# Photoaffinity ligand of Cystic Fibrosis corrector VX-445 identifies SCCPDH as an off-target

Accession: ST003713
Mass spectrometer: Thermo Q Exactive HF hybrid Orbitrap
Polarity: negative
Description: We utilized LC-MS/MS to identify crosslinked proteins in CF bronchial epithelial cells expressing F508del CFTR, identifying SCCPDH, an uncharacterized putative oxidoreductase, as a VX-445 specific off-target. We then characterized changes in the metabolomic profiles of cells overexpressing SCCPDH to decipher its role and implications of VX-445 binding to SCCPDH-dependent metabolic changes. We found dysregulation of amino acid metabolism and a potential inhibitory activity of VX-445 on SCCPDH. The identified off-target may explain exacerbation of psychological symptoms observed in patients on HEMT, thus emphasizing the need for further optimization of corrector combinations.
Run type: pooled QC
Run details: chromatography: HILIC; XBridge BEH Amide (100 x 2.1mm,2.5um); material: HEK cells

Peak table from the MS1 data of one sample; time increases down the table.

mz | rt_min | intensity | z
325.065 | 5.66 | 3.0e4 | -
130.992 | 5.66 | 2.8e4 | -
358.995 | 5.66 | 2.7e4 | -
349.012 | 5.66 | 2.6e4 | -
334.997 | 5.66 | 2.5e4 | -
451.002 | 5.66 | 2.4e4 | -
82.954 | 5.66 | 2.4e4 | -
415.021 | 5.66 | 2.4e4 | -
132.867 | 5.67 | 1.9e5 | -
106.041 | 5.67 | 1.4e5 | -
342.044 | 5.67 | 9.6e4 | -
136.862 | 5.67 | 5.7e4 | -
170.987 | 5.67 | 3.7e4 | -
176.997 | 5.67 | 3.3e4 | -
423.008 | 5.67 | 3.0e4 | -
146.987 | 5.67 | 2.5e4 | -
358.018 | 5.68 | 4.3e4 | -
116.928 | 5.68 | 3.6e4 | -
355.020 | 5.68 | 3.5e4 | -
273.017 | 5.68 | 3.3e4 | -
78.959 | 5.68 | 2.6e4 | -
320.998 | 5.68 | 2.4e4 | -
134.864 | 5.69 | 1.2e5 | -
144.991 | 5.69 | 3.9e4 | -
194.988 | 5.69 | 2.6e4 | -
146.938 | 5.73 | 6.2e4 | -
190.928 | 5.73 | 1.1e5 | -
269.088 | 5.74 | 8.4e4 | 1
161.045 | 5.74 | 3.6e4 | -
71.014 | 5.75 | 4.4e4 | -
217.029 | 5.75 | 7.9e4 | -
293.049 | 5.75 | 4.4e4 | -
143.034 | 5.75 | 2.5e4 | -
225.061 | 5.75 | 9.0e4 | -
218.988 | 5.75 | 2.5e4 | -
289.102 | 5.76 | 4.1e4 | -
242.052 | 5.77 | 3.6e4 | -
102.957 | 5.78 | 3.0e4 | -
132.867 | 5.79 | 1.5e5 | -
323.014 | 5.79 | 3.9e4 | -
291.007 | 5.80 | 4.5e4 | -
263.097 | 5.80 | 2.8e4 | -
262.002 | 5.81 | 3.5e4 | -
270.052 | 5.82 | 4.8e4 | -
332.016 | 5.89 | 3.0e4 | -
241.010 | 5.89 | 3.6e4 | -
333.018 | 5.89 | 2.7e4 | -
264.028 | 5.89 | 5.2e4 | -
209.004 | 5.89 | 3.2e4 | -
300.026 | 5.90 | 3.2e4 | -
367.003 | 5.90 | 2.7e4 | -
308.998 | 5.90 | 3.7e4 | -
152.996 | 5.90 | 3.0e4 | -
303.007 | 5.90 | 2.3e4 | -
360.130 | 5.91 | 5.2e4 | -
399.096 | 5.91 | 5.0e4 | 1
238.025 | 5.91 | 3.8e4 | -
259.001 | 5.91 | 4.4e4 | -
146.965 | 5.91 | 4.1e4 | -
226.994 | 5.91 | 3.9e4 | -
357.089 | 5.91 | 2.6e4 | -
265.044 | 5.92 | 4.2e4 | -
451.110 | 5.92 | 3.6e4 | 1
154.947 | 5.92 | 2.7e4 | -
202.048 | 5.92 | 2.3e4 | -
351.008 | 5.92 | 3.1e4 | -
172.957 | 5.93 | 6.2e4 | -
519.098 | 5.93 | 3.5e4 | -
405.105 | 5.93 | 3.3e4 | -
316.041 | 5.94 | 1.4e5 | 1
129.975 | 5.94 | 4.7e4 | -
157.011 | 5.94 | 4.1e4 | -
587.086 | 5.94 | 2.4e4 | -
384.029 | 5.95 | 1.2e5 | 1
452.017 | 5.95 | 1.1e5 | 1
406.011 | 5.95 | 2.3e4 | -
124.121 | 5.96 | 1.9e5 | -
192.109 | 5.96 | 1.1e5 | 1
184.058 | 5.96 | 8.7e4 | -
520.004 | 5.96 | 8.0e4 | 1
587.992 | 5.96 | 6.7e4 | 1
464.059 | 5.96 | 3.1e4 | -
591.984 | 5.96 | 2.7e4 | -
523.997 | 5.96 | 2.6e4 | -
328.084 | 5.96 | 2.5e4 | -
396.072 | 5.96 | 2.4e4 | -
468.897 | 5.96 | 2.4e4 | -
723.968 | 5.97 | 6.6e4 | -
655.980 | 5.97 | 5.8e4 | -
791.956 | 5.97 | 3.6e4 | -
600.035 | 5.97 | 3.4e4 | -
736.011 | 5.97 | 3.3e4 | -
532.047 | 5.97 | 3.1e4 | -
659.972 | 5.97 | 2.8e4 | -
113.988 | 5.98 | 1.5e5 | -
668.022 | 5.98 | 4.0e4 | -
803.998 | 5.98 | 2.8e4 | -
696.448 | 5.98 | 2.7e4 | -
727.960 | 5.98 | 2.4e4 | -
726.416 | 5.99 | 2.7e4 | -
116.071 | 6.00 | 1.4e5 | 1
866.418 | 6.00 | 3.5e4 | -
794.401 | 6.00 | 3.3e4 | -
760.408 | 6.00 | 2.7e4 | -
803.401 | 6.00 | 2.5e4 | -
832.423 | 6.00 | 4.4e4 | -
764.436 | 6.00 | 3.6e4 | -
730.442 | 6.00 | 3.1e4 | -
124.121 | 6.00 | 1.9e5 | 1
900.411 | 6.01 | 3.1e4 | -
828.397 | 6.01 | 3.0e4 | -
112.980 | 6.02 | 1.1e5 | -
798.431 | 6.02 | 3.4e4 | -
934.404 | 6.02 | 2.9e4 | -
862.389 | 6.02 | 2.8e4 | -
896.384 | 6.03 | 2.7e4 | -
112.978 | 6.05 | 5.4e4 | -
1031.315 | 6.05 | 3.1e4 | -
112.992 | 6.05 | 3.0e4 | -
112.977 | 6.06 | 2.8e4 | -
968.341 | 6.07 | 3.5e4 | -
827.353 | 6.08 | 7.2e4 | -
895.342 | 6.08 | 6.2e4 | -
997.168 | 6.08 | 3.2e4 | -
725.911 | 6.08 | 2.5e4 | -
1030.818 | 6.09 | 8.0e4 | -
1031.357 | 6.09 | 5.1e4 | -
1042.149 | 6.09 | 3.8e4 | -
895.881 | 6.09 | 2.8e4 | -
385.939 | 6.10 | 1.4e5 | -
725.376 | 6.10 | 8.8e4 | 2
521.981 | 6.10 | 6.7e4 | -
861.347 | 6.10 | 4.8e4 | -
691.381 | 6.11 | 8.3e4 | -
386.006 | 6.11 | 5.4e4 | -
1002.334 | 6.11 | 3.6e4 | -
1019.822 | 6.11 | 2.9e4 | -
657.388 | 6.11 | 6.0e4 | -
522.915 | 6.11 | 4.6e4 | -
1019.486 | 6.11 | 4.0e4 | -
759.403 | 6.12 | 1.4e5 | -
622.892 | 6.12 | 1.3e5 | -
793.361 | 6.12 | 9.5e4 | 2
963.371 | 6.12 | 9.1e4 | -
657.956 | 6.12 | 8.9e4 | -
691.415 | 6.12 | 8.2e4 | -
453.993 | 6.12 | 6.8e4 | 1
386.940 | 6.12 | 5.1e4 | -
929.334 | 6.12 | 4.2e4 | 2
895.917 | 6.12 | 3.0e4 | -
72.990 | 6.12 | 2.5e4 | -
1042.841 | 6.12 | 2.4e4 | -
114.989 | 6.12 | 1.8e5 | -
182.043 | 6.12 | 8.7e4 | -
759.369 | 6.12 | 8.1e4 | 2
318.018 | 6.12 | 3.7e4 | -
1036.328 | 6.12 | 3.5e4 | -
861.885 | 6.12 | 2.4e4 | -
996.825 | 6.13 | 1.8e5 | -
208.072 | 6.13 | 8.3e4 | -
112.689 | 6.13 | 4.1e4 | -
951.499 | 6.13 | 3.7e4 | -
997.897 | 6.13 | 2.7e4 | -
962.830 | 6.14 | 1.4e5 | -
589.902 | 6.14 | 1.2e5 | 1
827.394 | 6.14 | 1.1e5 | 1
259.982 | 6.14 | 6.6e4 | -
657.421 | 6.14 | 4.1e4 | -
934.348 | 6.14 | 3.9e4 | -
759.905 | 6.14 | 3.8e4 | -
623.394 | 6.14 | 3.1e4 | -
84.991 | 6.14 | 2.6e4 | -
114.055 | 6.14 | 1.3e5 | -
793.398 | 6.14 | 1.3e5 | -
895.385 | 6.14 | 1.2e5 | -
861.389 | 6.14 | 1.1e5 | -
327.970 | 6.14 | 9.9e4 | -
929.378 | 6.14 | 9.0e4 | -
589.969 | 6.14 | 8.7e4 | -
861.924 | 6.14 | 6.2e4 | -
974.162 | 6.14 | 4.4e4 | -
827.893 | 6.14 | 4.3e4 | -
793.899 | 6.14 | 3.2e4 | -
963.323 | 6.14 | 2.4e4 | -
725.409 | 6.15 | 1.0e5 | -
997.365 | 6.15 | 1.0e5 | -
793.933 | 6.15 | 9.1e4 | -
725.944 | 6.15 | 7.6e4 | -
798.373 | 6.15 | 6.0e4 | -
832.367 | 6.15 | 5.4e4 | -
929.911 | 6.15 | 5.3e4 | -
900.355 | 6.15 | 4.9e4 | -
696.391 | 6.15 | 4.1e4 | -
866.896 | 6.15 | 3.7e4 | -
691.882 | 6.15 | 3.4e4 | -
895.880 | 6.15 | 3.3e4 | -
1019.836 | 6.15 | 3.0e4 | -
691.916 | 6.15 | 2.9e4 | -
968.877 | 6.15 | 2.9e4 | -
191.994 | 6.16 | 2.3e5 | -
764.378 | 6.16 | 5.7e4 | -
866.360 | 6.16 | 5.1e4 | -
113.282 | 6.16 | 4.0e4 | -
112.964 | 6.16 | 4.0e4 | -
900.891 | 6.16 | 3.3e4 | -
827.929 | 6.16 | 3.1e4 | -
934.885 | 6.16 | 2.4e4 | -
662.397 | 6.16 | 2.4e4 | -
79.957 | 6.18 | 4.4e4 | -
730.385 | 6.18 | 4.3e4 | -
832.904 | 6.18 | 3.3e4 | -
126.002 | 6.19 | 8.0e4 | -
798.909 | 6.19 | 2.8e4 | -
803.884 | 6.20 | 6.1e4 | -
871.872 | 6.20 | 3.9e4 | -
735.896 | 6.20 | 6.9e4 | -
125.010 | 6.20 | 3.6e4 | -
939.859 | 6.20 | 3.1e4 | -
215.159 | 6.21 | 2.1e5 | -
531.932 | 6.21 | 1.1e5 | 1
463.945 | 6.21 | 1.0e5 | -
395.957 | 6.21 | 1.0e5 | -
599.921 | 6.21 | 9.0e4 | -
667.908 | 6.21 | 8.5e4 | 1
152.119 | 6.21 | 7.2e4 | -
555.098 | 6.23 | 3.8e4 | -
691.073 | 6.23 | 2.5e4 | -
623.085 | 6.23 | 2.4e4 | -
132.867 | 6.24 | 8.0e4 | -
419.123 | 6.24 | 3.5e4 | -
487.110 | 6.24 | 3.4e4 | -
306.087 | 6.24 | 2.4e4 | -
163.061 | 6.25 | 3.8e4 | -
123.901 | 6.25 | 3.0e4 | -
271.104 | 6.28 | 8.4e4 | -
295.065 | 6.28 | 6.2e4 | -
132.867 | 6.30 | 1.5e5 | -
394.891 | 6.30 | 6.6e4 | 1
157.011 | 6.30 | 3.1e4 | -
462.879 | 6.30 | 2.7e4 | -
217.048 | 6.31 | 2.1e5 | 1
254.926 | 6.31 | 3.0e4 | -
322.914 | 6.31 | 2.4e4 | -
244.067 | 6.32 | 3.6e4 | -
132.867 | 6.33 | 1.7e5 | -
134.864 | 6.33 | 1.2e5 | -
136.862 | 6.33 | 4.8e4 | -
258.916 | 6.35 | 2.9e4 | -
326.903 | 6.36 | 5.2e4 | -
120.012 | 6.46 | 2.7e4 | -
180.059 | 6.47 | 2.7e4 | 1
293.049 | 6.48 | 6.0e4 | -
217.030 | 6.48 | 1.1e5 | 1
242.052 | 6.49 | 7.6e4 | -
71.014 | 6.49 | 5.3e4 | -
161.045 | 6.50 | 5.2e4 | -
102.957 | 6.50 | 3.8e4 | -
269.088 | 6.51 | 6.8e4 | -
119.034 | 6.51 | 5.6e4 | -
101.024 | 6.51 | 4.5e4 | -
105.019 | 6.51 | 3.4e4 | -
143.034 | 6.51 | 3.3e4 | -
226.065 | 6.51 | 2.5e4 | -
164.956 | 6.52 | 3.8e4 | -
132.867 | 6.56 | 9.2e4 | -
515.175 | 6.58 | 3.9e4 | -
514.673 | 6.59 | 9.0e4 | -
211.001 | 6.63 | 8.2e4 | -
129.975 | 6.66 | 5.0e4 | -
261.073 | 6.68 | 4.1e4 | -
500.658 | 6.71 | 2.6e4 | -
185.022 | 6.71 | 2.4e4 | -
209.066 | 6.73 | 2.4e4 | -
245.043 | 6.73 | 4.4e4 | -
132.867 | 6.79 | 1.9e5 | -
299.098 | 6.79 | 3.0e4 | -
303.084 | 6.82 | 1.4e5 | 1
325.065 | 6.83 | 5.2e4 | -
285.073 | 6.83 | 3.5e4 | -
134.864 | 6.84 | 1.4e5 | -
136.862 | 6.85 | 5.9e4 | -
146.965 | 6.85 | 6.7e4 | -
302.100 | 6.87 | 3.0e4 | -
334.025 | 6.88 | 2.6e4 | -
266.037 | 6.88 | 3.7e4 | -
96.970 | 6.89 | 8.2e4 | -
419.089 | 6.89 | 2.5e4 | -
229.987 | 6.89 | 3.6e4 | -
250.021 | 6.89 | 3.6e4 | -
198.049 | 6.90 | 2.2e5 | 1
351.101 | 6.90 | 5.3e4 | -
215.039 | 6.90 | 4.9e4 | -
188.020 | 6.90 | 2.8e4 | -
429.044 | 6.90 | 2.4e4 | -
361.057 | 6.90 | 2.7e4 | -
436.165 | 6.91 | 5.3e4 | -
446.121 | 6.92 | 2.9e4 | -
133.013 | 6.92 | 1.0e5 | -
545.253 | 6.93 | 4.4e4 | 1
84.009 | 6.94 | 2.7e4 | -
676.323 | 6.95 | 4.0e4 | -
916.482 | 6.96 | 2.6e4 | -
523.271 | 6.96 | 4.8e4 | 1
392.201 | 6.97 | 9.9e4 | 1
654.341 | 6.97 | 8.9e4 | 1
785.411 | 6.97 | 6.2e4 | 1
763.361 | 6.97 | 2.8e4 | -
700.347 | 6.97 | 2.8e4 | -
261.064 | 6.97 | 4.5e4 | -
107.025 | 6.97 | 6.7e4 | -
339.008 | 6.97 | 3.4e4 | -
131.059 | 6.98 | 4.3e4 | -
505.012 | 6.98 | 2.4e4 | -
261.132 | 6.98 | 1.9e5 | -
250.995 | 6.98 | 2.7e4 | -
469.030 | 6.98 | 2.4e4 | -
112.051 | 6.99 | 1.5e5 | -
373.011 | 6.99 | 4.5e4 | -
200.998 | 6.99 | 2.4e4 | -
226.083 | 6.99 | 1.1e5 | -
170.987 | 6.99 | 4.5e4 | -
355.020 | 6.99 | 4.0e4 | -
105.019 | 7.00 | 4.5e4 | -
274.974 | 7.00 | 4.5e4 | -
112.051 | 7.00 | 1.7e5 | -
241.010 | 7.00 | 4.3e4 | -
226.994 | 7.00 | 3.5e4 | -
323.014 | 7.01 | 4.2e4 | -
401.005 | 7.01 | 3.3e4 | -
116.995 | 7.01 | 2.6e4 | -
138.970 | 7.02 | 3.1e4 | -
112.051 | 7.02 | 1.6e5 | -
635.264 | 7.02 | 4.7e4 | -
124.007 | 7.02 | 4.7e4 | -
337.044 | 7.02 | 3.2e4 | -
465.018 | 7.02 | 3.1e4 | -
766.334 | 7.02 | 2.8e4 | -
147.029 | 7.02 | 2.6e4 | -
136.862 | 7.03 | 9.8e4 | -
115.003 | 7.03 | 7.7e4 | -
235.004 | 7.03 | 5.3e4 | -
373.124 | 7.03 | 4.5e4 | -
130.992 | 7.03 | 4.1e4 | -
351.008 | 7.03 | 3.6e4 | -
368.161 | 7.03 | 3.2e4 | -
526.176 | 7.03 | 3.2e4 | -
499.231 | 7.03 | 2.6e4 | -
333.018 | 7.03 | 2.5e4 | -
188.997 | 7.03 | 2.5e4 | -
289.068 | 7.03 | 2.4e4 | -
187.941 | 7.04 | 1.6e5 | -
242.055 | 7.04 | 6.5e4 | -
291.007 | 7.04 | 5.8e4 | -
217.013 | 7.04 | 4.0e4 | -
390.143 | 7.04 | 3.5e4 | -
229.937 | 7.04 | 3.3e4 | -
455.014 | 7.04 | 3.0e4 | -
128.035 | 7.04 | 2.7e4 | -
611.223 | 7.04 | 2.4e4 | -
264.037 | 7.05 | 1.1e5 | -
191.019 | 7.05 | 1.0e5 | -
360.072 | 7.05 | 7.3e4 | -
232.931 | 7.05 | 6.3e4 | 1
317.007 | 7.05 | 5.4e4 | -
267.010 | 7.05 | 5.2e4 | -
285.001 | 7.05 | 5.0e4 | -
185.006 | 7.05 | 4.9e4 | -
485.117 | 7.05 | 4.8e4 | -
299.016 | 7.05 | 3.7e4 | -
209.004 | 7.05 | 3.4e4 | -
381.019 | 7.05 | 3.1e4 | -
391.002 | 7.05 | 3.0e4 | -
390.870 | 7.05 | 3.0e4 | 1
431.016 | 7.05 | 3.0e4 | -
638.169 | 7.05 | 2.5e4 | -
379.002 | 7.05 | 2.5e4 | -
287.052 | 7.07 | 1.8e5 | 1
202.997 | 7.07 | 8.0e4 | -
138.984 | 7.07 | 6.3e4 | -
497.173 | 7.07 | 4.9e4 | -
472.064 | 7.07 | 4.4e4 | -
252.995 | 7.07 | 4.2e4 | -
367.003 | 7.07 | 3.4e4 | -
597.110 | 7.07 | 3.0e4 | -
378.020 | 7.07 | 2.8e4 | -
449.006 | 7.07 | 2.7e4 | -
303.083 | 7.07 | 2.5e4 | -
463.022 | 7.07 | 2.5e4 | -
376.029 | 7.07 | 2.5e4 | -
233.971 | 7.07 | 2.5e4 | -
188.981 | 7.07 | 4.7e4 | -
220.988 | 7.07 | 4.1e4 | -
305.079 | 7.07 | 3.6e4 | -
475.190 | 7.07 | 3.0e4 | -
331.022 | 7.07 | 2.5e4 | -
398.011 | 7.07 | 2.4e4 | -
466.040 | 7.07 | 2.3e4 | -
251.913 | 7.08 | 6.3e4 | -
399.009 | 7.08 | 3.8e4 | -
302.991 | 7.08 | 2.9e4 | -
